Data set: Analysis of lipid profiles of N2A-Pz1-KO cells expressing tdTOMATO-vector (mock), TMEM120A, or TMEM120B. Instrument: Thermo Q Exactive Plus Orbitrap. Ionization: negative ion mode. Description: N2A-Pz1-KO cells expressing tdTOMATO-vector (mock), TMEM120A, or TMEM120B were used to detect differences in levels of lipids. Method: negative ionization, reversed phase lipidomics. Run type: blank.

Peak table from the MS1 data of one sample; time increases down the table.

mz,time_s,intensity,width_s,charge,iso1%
397.159,1175,2.9e4,36,-,-
293.982,1175,2.6e4,23,-,-
355.998,1175,2.1e4,7,-,-
254.221,1175,2.1e4,30,-,-
217.108,1175,2.1e4,7,-,-
214.145,1175,2.1e4,4,-,-
694.958,1175,2.1e4,17,-,-
257.140,1175,2.0e4,6,-,-
387.004,1176,2.2e4,15,-,-
621.923,1176,4.3e4,35,-,-
477.198,1176,2.1e4,6,-,-
480.326,1177,3.9e4,45,-,-
267.160,1177,3.0e4,24,-,-
258.931,1177,2.7e4,23,-,-
310.972,1177,2.3e4,51,-,-
489.988,1177,2.0e4,17,-,-
344.128,1177,2.2e4,5,-,-
443.200,1177,2.1e4,19,-,-
239.129,1178,7.9e4,14,-,-
253.106,1178,2.7e4,70,-,-
239.096,1178,5.7e4,9,-,-
395.950,1178,2.2e4,6,-,-
233.043,1178,2.0e4,4,-,-
241.984,1179,2.2e4,16,-,-
627.912,1179,3.2e4,12,-,-
292.062,1179,3.2e4,49,-,-
322.839,1179,2.6e4,16,-,-
407.007,1179,2.5e4,14,-,-
426.001,1180,2.6e4,67,-,-
482.258,1180,2.5e4,52,-,-
671.007,1180,2.4e4,5,-,-
314.060,1180,2.3e4,4,-,-
273.098,1180,2.3e4,5,-,-
298.247,1180,2.2e4,10,-,-
283.155,1180,2.1e4,15,-,-
611.277,1180,2.1e4,10,-,-
273.135,1180,2.0e4,20,-,-
212.989,1180,2.0e4,7,-,-
371.905,1180,2.0e4,11,-,-
253.145,1180,3.6e4,5,-,-
202.940,1180,2.6e4,6,-,-
243.124,1180,2.2e4,25,-,-
433.255,1180,2.1e4,17,-,-
343.176,1180,2.1e4,5,-,-
383.317,1180,2.0e4,6,-,-
225.075,1180,2.0e4,9,-,-
259.909,1180,2.0e4,10,-,-
238.994,1180,2.0e4,12,-,-
402.950,1181,3.5e4,238,-,-
498.171,1181,2.1e4,6,-,-
262.883,1181,2.0e4,20,-,-
391.004,1182,2.2e4,15,-,-
447.006,1183,4.0e4,80,-,-
267.055,1183,2.1e4,5,-,-
423.421,1183,2.0e4,4,-,-
257.176,1183,2.3e4,45,-,-
211.059,1184,3.6e4,30,-,-
289.993,1184,2.6e4,38,-,-
239.091,1184,2.3e4,13,-,-
416.022,1184,2.2e4,4,-,-
201.941,1184,2.1e4,5,-,-
290.029,1184,1.9e4,6,-,-
303.145,1184,1.9e4,6,-,-
208.011,1185,2.2e4,49,-,-
407.060,1186,2.4e4,20,-,-
465.016,1186,2.2e4,27,-,-
348.055,1186,7.5e4,205,-,-
382.131,1186,3.1e4,41,-,-
341.223,1186,3.1e4,21,-,-
253.145,1186,2.7e4,7,-,-
216.956,1186,2.6e4,46,-,-
236.971,1186,2.4e4,28,-,-
537.016,1186,2.2e4,12,-,-
245.103,1186,2.1e4,5,-,-
317.053,1186,2.1e4,7,-,-
344.127,1186,2.1e4,7,-,-
284.032,1186,2.0e4,18,-,-
301.010,1187,2.5e4,33,-,-
510.289,1187,2.4e4,67,-,-
418.326,1187,2.2e4,26,-,-
307.027,1187,2.4e4,18,-,-
429.877,1187,2.2e4,27,-,-
511.972,1187,2.2e4,19,-,-
695.053,1187,2.1e4,7,-,-
213.015,1187,2.0e4,7,-,-
411.348,1187,1.9e4,7,-,-
347.966,1188,3.3e4,39,-,-
453.020,1188,2.7e4,61,-,-
313.061,1188,2.3e4,72,-,-
425.276,1188,2.2e4,11,-,-
201.150,1188,2.0e4,6,-,-
217.108,1188,2.2e4,12,-,-
204.940,1188,2.2e4,20,-,-
595.922,1188,2.1e4,8,-,-
287.040,1188,2.1e4,9,-,-
341.109,1188,2.0e4,6,-,-
212.989,1189,2.3e4,10,-,-
573.073,1189,2.2e4,9,-,-
235.041,1189,2.1e4,18,-,-
422.937,1189,2.0e4,6,-,-
